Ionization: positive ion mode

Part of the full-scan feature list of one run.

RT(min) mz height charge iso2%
7.23 466.832 2.4e4 1 -
7.23 485.301 1.5e4 2 -
7.23 337.273 1.4e4 1 -
7.23 522.248 1.3e4 1 45
7.23 263.237 1.2e4 - -
7.23 445.267 1.2e4 1 13
7.23 751.398 1.1e4 1 19
7.23 416.773 8.9e3 2 -
7.23 312.325 8.4e3 1 -
7.23 484.250 8.0e3 - -
7.23 448.319 7.1e3 - -
7.23 355.284 6.9e3 - -
7.23 392.290 5.7e3 1 -
7.23 534.305 5.7e3 1 -
7.23 245.227 5.0e3 - -
7.23 429.781 4.7e3 - -
7.23 778.533 4.5e3 - -
7.23 523.248 4.0e3 - -
7.24 439.237 4.6e3 - -
7.24 530.358 6.6e3 1 -
7.24 261.133 4.1e3 - -
7.25 526.313 2.0e4 1 -
7.25 730.536 5.7e3 - -
7.25 441.782 5.3e3 2 -
7.25 209.120 2.0e4 2 -
7.25 287.236 1.1e4 1 -
7.25 463.242 9.9e3 1 -
7.25 274.673 6.6e3 2 -
7.25 733.398 5.4e3 1 -
7.26 299.258 6.9e3 - -
7.26 104.106 1.4e4 - -
7.26 496.340 5.6e3 - -
7.26 548.295 5.1e3 - -
7.27 485.111 2.1e4 1 26
7.27 399.769 6.0e3 - -
7.27 482.419 2.7e4 1 -
7.27 282.277 5.0e3 - -
7.29 261.130 5.8e3 - -
7.29 229.139 5.4e3 - -
7.29 538.386 4.2e3 - -
7.30 751.411 9.8e3 - -
7.31 265.650 5.6e3 - -
7.31 514.326 1.7e4 - -
7.32 340.392 5.0e3 - -
7.32 370.276 4.2e3 - -
7.32 206.105 7.9e3 2 -
7.33 319.195 1.4e4 1 -
7.33 189.131 1.1e4 2 -
7.33 534.360 6.1e3 1 -
7.33 411.202 4.3e3 - -
7.33 374.257 2.0e4 2 -
7.33 378.267 1.3e4 - -
7.33 423.259 8.9e3 1 -
7.33 456.226 8.2e3 1 -
7.33 393.228 6.6e3 - -
7.33 265.253 4.2e3 - -
7.34 536.408 8.0e3 - -
7.34 539.159 4.0e3 - -
7.35 317.178 1.8e4 1 -
7.35 335.151 1.7e4 1 -
7.35 427.286 1.5e4 - -
7.35 261.223 1.1e4 - -
7.35 243.210 6.1e3 1 -
7.35 762.588 4.9e3 - -
7.35 671.447 3.8e3 - -
7.36 709.492 4.0e3 - -
7.37 344.261 1.8e4 1 -
7.37 348.287 9.3e3 - -
7.37 229.139 5.8e3 - -
7.38 428.339 6.3e3 - -
7.38 299.257 1.2e4 1 -
7.39 184.985 8.7e3 - -
7.39 478.327 4.9e3 - -
7.39 337.105 4.3e3 - -
7.39 383.207 3.9e3 - -
7.39 305.246 6.1e3 1 -
7.40 143.959 7.0e3 - -
7.40 428.335 6.2e3 - -
7.40 217.104 7.5e3 - -
7.41 735.417 1.8e4 1 12
7.42 628.541 4.7e3 - -
7.42 812.614 4.4e3 - -
7.43 323.194 6.1e3 - -
7.43 732.549 3.8e3 - -
7.43 308.190 2.6e4 1 -
7.43 369.186 2.2e4 - -
7.43 344.171 6.7e3 - -
7.43 328.160 6.1e3 - -
7.44 333.238 1.1e4 1 -
7.44 371.265 6.4e3 2 -
7.44 762.587 5.5e3 - -
7.44 326.161 1.5e4 - -
7.45 441.196 8.6e3 1 -
7.46 413.270 9.2e3 - -
7.46 723.432 8.5e3 - -
7.46 769.585 3.9e3 - -
7.46 351.219 1.9e4 1 17
7.46 805.551 1.6e4 - -
7.46 293.226 1.0e4 1 -
7.46 435.181 9.5e3 1 -
7.46 383.166 7.9e3 1 -
7.46 389.183 6.7e3 1 -
7.46 779.537 6.5e3 - -
7.46 329.574 5.7e3 - -
7.46 766.568 5.6e3 - -
7.46 796.585 5.5e3 - -
7.46 829.546 4.9e3 - -
7.46 717.417 4.5e3 1 -
7.46 247.167 4.3e3 - -
7.46 269.224 4.2e3 - -
7.47 518.362 9.1e3 1 -
7.47 480.343 9.1e3 1 -
7.47 261.130 6.7e3 - -
7.48 383.277 4.0e3 - -
7.48 744.576 5.7e3 - -
7.48 354.283 4.6e3 - -
7.49 166.105 3.9e3 - -
7.49 679.417 7.3e3 1 -
7.49 229.139 5.9e3 - -
7.50 343.286 1.2e4 1 -
7.50 325.271 6.8e3 - -
7.50 251.237 4.5e3 - -
7.51 338.343 1.2e4 - -
7.51 280.099 9.6e3 - -
7.51 310.312 9.6e3 - -
7.51 77.039 5.3e3 - -
7.52 256.263 2.4e4 1 -
7.53 427.286 2.1e4 - -
7.53 669.416 8.5e3 - -
7.53 210.129 5.6e3 2 -
7.53 428.284 4.9e3 - -
7.54 381.301 2.8e4 1 -
7.54 850.551 1.8e4 1 12
7.54 367.184 1.3e4 - -
7.54 876.569 9.2e3 1 36
7.54 289.250 7.6e3 - -
7.54 370.276 6.7e3 - -
7.54 848.539 6.7e3 1 -
7.54 167.143 6.3e3 - -
7.54 336.238 5.8e3 - -
7.54 816.585 5.6e3 1 -
7.54 465.248 5.3e3 - -
7.54 728.579 5.0e3 1 -
7.54 578.516 4.3e3 - -
7.54 363.288 3.9e3 - -
7.54 631.351 3.9e3 - -
7.54 846.522 3.9e3 - -
7.54 293.179 2.8e4 1 -
7.54 299.196 2.1e4 - -
7.54 766.567 1.9e4 1 -
7.54 727.566 1.8e4 - -
7.54 655.342 1.6e4 1 38
7.54 149.133 1.3e4 - -
7.54 163.149 1.2e4 1 -
7.54 135.117 1.2e4 1 -
7.54 350.178 1.0e4 - -
7.54 309.146 9.8e3 - -
7.54 435.171 9.3e3 - -
7.54 447.126 7.4e3 - -
7.54 723.330 7.0e3 1 34
7.54 872.536 6.8e3 - -
7.54 181.158 6.2e3 - -
7.54 429.155 6.2e3 - -
7.54 649.328 6.0e3 1 46
7.54 637.368 5.5e3 1 -
7.54 797.582 5.3e3 - -
7.54 587.359 4.9e3 1 40
7.54 931.541 4.2e3 - -
7.54 218.151 4.2e3 - -
7.54 497.140 4.0e3 - -
7.54 164.000 3.9e3 - -
7.54 705.357 3.8e3 - -
7.55 378.297 1.0e4 1 -
7.55 153.127 6.0e3 - -
7.55 385.348 5.0e3 - -
7.55 339.186 4.5e3 - -
7.55 770.607 5.5e3 - -
7.55 359.242 4.7e3 - -
7.56 368.199 2.4e4 2 -
7.56 360.211 6.6e3 2 -
7.56 743.502 2.5e4 - -
7.56 735.672 2.1e4 - -
7.56 721.185 2.0e4 - -
7.56 455.181 1.8e4 1 -
7.56 377.185 1.4e4 2 -
7.56 159.076 1.2e4 - -
7.56 714.737 1.0e4 - -
7.56 473.416 7.9e3 - -
7.56 484.437 7.7e3 1 -
7.56 378.184 7.5e3 2 -
7.56 325.138 5.7e3 - -
7.56 529.254 5.6e3 - -
7.56 753.358 5.5e3 1 -
7.56 787.407 5.4e3 1 -
7.56 703.448 4.5e3 - -
7.56 777.380 4.2e3 - -
7.57 510.452 1.9e4 1 -
7.57 738.397 1.6e4 1 -
7.57 417.199 1.0e4 - -
7.57 757.378 7.3e3 1 -
7.57 485.187 5.1e3 - -
7.58 411.181 9.2e3 1 -
7.58 327.216 2.6e4 1 -
7.58 235.169 2.5e4 - -
7.58 833.583 1.9e4 - -
7.58 687.388 1.5e4 1 43
7.58 603.533 1.5e4 1 -
7.58 259.170 1.3e4 - -
7.58 675.430 1.1e4 1 -
7.58 245.224 7.9e3 - -
7.58 724.518 7.1e3 - -
7.58 121.101 6.8e3 - -
7.58 755.375 6.1e3 1 -
7.58 191.180 5.1e3 - -
7.58 601.516 4.8e3 - -
7.58 717.683 4.7e3 - -
7.58 818.598 4.6e3 - -
7.58 795.597 4.5e3 - -
7.58 755.533 4.4e3 - -
7.58 678.508 4.3e3 1 -
7.58 740.550 4.3e3 - -
7.58 161.095 4.2e3 - -
7.58 471.332 4.2e3 - -
7.58 105.070 3.9e3 - -
7.58 129.070 3.8e3 - -
7.59 118.065 2.5e4 - -
7.59 359.165 2.2e4 - -
7.59 733.381 2.0e4 1 -
7.59 669.415 1.9e4 1 11
7.59 627.533 1.6e4 1 -
7.59 207.138 1.5e4 - -
7.59 605.549 1.3e4 1 -
7.59 762.602 1.2e4 1 -
7.59 802.533 1.2e4 - -
7.59 774.607 1.1e4 1 -
7.59 577.518 9.9e3 1 -
7.59 217.158 9.1e3 - -
7.59 782.850 8.6e3 - -
7.59 203.179 8.3e3 - -
7.59 128.063 7.9e3 - -
7.59 223.170 7.5e3 - -
7.59 177.164 7.4e3 - -
7.59 115.054 7.0e3 - -
7.59 633.516 6.6e3 1 -
7.59 131.086 6.4e3 - -
7.59 575.502 6.1e3 - -
7.59 249.185 5.9e3 - -
7.59 747.607 5.6e3 - -
7.59 209.154 5.5e3 - -
7.59 171.117 5.5e3 - -
7.59 578.519 5.1e3 - -
7.59 599.502 4.8e3 1 -
7.59 91.054 4.8e3 - -
7.59 175.148 4.7e3 - -
7.59 151.148 4.6e3 - -
7.59 346.272 4.4e3 - -
7.59 137.132 4.2e3 - -
7.59 147.116 4.1e3 - -
7.59 625.515 4.0e3 - -
7.59 167.105 4.0e3 - -
7.59 189.124 4.0e3 - -
7.59 193.121 3.9e3 - -
7.59 788.616 2.5e4 1 -
7.59 744.578 1.1e4 - -
7.59 364.161 9.6e3 - -
7.59 731.540 8.9e3 - -
7.59 732.549 8.2e3 - -
7.59 813.681 5.7e3 - -
7.60 480.343 9.5e3 1 -
7.60 229.139 5.1e3 - -
7.60 744.589 1.0e4 - -
7.60 706.587 5.0e3 - -
7.60 678.499 4.4e3 1 -
7.61 673.467 5.5e3 - -
7.61 734.566 7.2e3 - -
7.62 425.287 1.7e4 1 -
7.62 185.118 1.0e4 - -
7.62 415.234 9.2e3 1 -
7.62 239.237 6.9e3 - -
7.62 205.633 5.4e3 2 -
7.62 399.256 4.8e3 - -
7.64 149.083 4.7e3 - -
7.64 133.063 4.1e3 - -
7.65 174.128 4.0e3 - -
7.66 387.182 2.5e4 1 35
7.66 369.208 2.1e4 1 -
7.66 217.104 6.6e3 - -
7.66 229.142 6.0e3 - -
7.66 385.179 5.1e3 - -
7.66 247.167 4.9e3 - -
7.66 247.170 4.4e3 - -
7.66 506.360 4.3e3 - -
7.68 443.217 5.1e3 - -
7.68 182.962 4.7e3 - -
7.68 343.788 4.1e3 - -
7.68 546.485 1.2e4 1 -
7.68 259.242 8.3e3 - -
7.68 629.548 4.4e3 - -
7.69 730.537 2.7e4 - -
7.69 834.592 2.6e4 - -
7.69 782.846 2.5e4 - -
7.69 854.562 2.2e4 1 25
7.69 335.165 2.2e4 1 -
7.69 802.533 2.2e4 - -
7.69 850.550 2.1e4 1 18
7.69 583.324 1.2e4 1 -
7.69 790.558 1.2e4 1 -
7.69 798.542 1.1e4 - -
7.69 876.567 1.1e4 1 31
7.69 820.516 1.1e4 1 -
7.69 700.486 1.1e4 1 -
7.69 639.389 1.1e4 1 46
7.69 161.133 1.0e4 - -
7.69 344.242 1.0e4 1 19
7.69 836.609 1.0e4 1 -
7.69 835.659 9.9e3 - -
7.69 189.164 9.6e3 - -
7.69 872.534 9.3e3 1 -
7.69 437.195 9.1e3 1 -
7.69 792.581 9.0e3 - -
7.69 816.580 8.9e3 1 -
7.69 193.159 8.7e3 - -
7.69 740.553 8.5e3 - -
7.69 360.222 7.7e3 - -
7.69 818.599 7.3e3 - -
7.69 133.101 6.9e3 - -
7.69 824.549 6.6e3 - -
7.69 338.341 5.9e3 - -
7.69 303.218 5.2e3 1 -
7.69 745.477 5.0e3 - -
7.69 105.070 4.6e3 - -
7.69 119.084 4.6e3 - -
7.69 808.870 4.4e3 - -
7.69 860.614 4.1e3 1 -
7.69 543.476 4.0e3 - -
7.69 725.830 4.0e3 - -
7.69 794.593 2.2e4 1 -
7.69 393.198 1.3e4 1 -
7.69 707.374 1.2e4 - -
7.69 175.148 1.1e4 - -
7.69 741.534 8.2e3 1 -
7.69 565.312 8.2e3 1 -
7.69 848.539 7.9e3 1 -
7.69 149.132 7.9e3 - -
7.69 666.475 7.5e3 1 -
7.69 147.116 7.3e3 - -
7.69 818.591 7.2e3 - -
7.69 207.175 7.2e3 - -
7.69 163.148 7.2e3 - -
7.69 179.141 6.9e3 - -
7.69 461.187 6.7e3 - -
7.69 341.162 6.5e3 - -
7.69 846.524 5.7e3 - -
7.69 709.373 5.1e3 - -
7.69 709.495 5.0e3 1 -
7.69 165.125 4.6e3 - -
7.69 575.506 4.6e3 - -
7.69 289.250 4.3e3 - -
7.69 764.544 4.3e3 - -
7.69 793.559 4.2e3 - -
7.69 91.055 4.2e3 - -
7.69 109.100 4.1e3 - -
7.69 334.164 4.1e3 - -
7.69 822.527 4.0e3 - -
7.69 941.610 3.9e3 - -
7.70 301.075 1.0e4 1 -
7.70 403.282 9.2e3 - -
7.70 723.494 8.2e3 - -
7.70 803.520 6.8e3 - -
7.70 381.299 6.0e3 - -
7.70 362.242 5.0e3 - -
7.70 414.270 4.8e3 - -
7.70 624.318 6.5e3 - -
7.70 645.296 5.3e3 1 -
7.71 379.282 1.0e4 - -
7.71 445.334 4.1e3 - -
7.71 247.241 1.8e4 1 -
7.71 441.252 7.7e3 - -
7.72 623.315 2.2e4 - -
7.72 626.394 7.4e3 - -
7.72 283.265 6.6e3 - -
7.72 429.298 1.4e4 1 -
7.72 363.263 1.0e4 2 -
7.72 266.254 8.4e3 - -
7.73 407.315 1.4e4 1 -
7.73 185.116 1.3e4 - -
7.73 331.281 1.0e4 1 -
7.73 649.467 7.6e3 1 -
7.73 235.131 5.4e3 - -
7.73 528.408 4.1e3 - -
7.74 239.237 1.8e4 1 -
7.74 313.594 1.4e4 - -
7.74 359.242 9.4e3 - -
7.74 205.633 9.3e3 - -
7.74 399.257 8.3e3 - -
7.74 314.461 8.0e3 - -
7.74 342.270 6.6e3 2 -
7.74 713.442 6.6e3 - -
7.74 515.397 6.3e3 2 -
7.74 257.250 4.8e3 - -
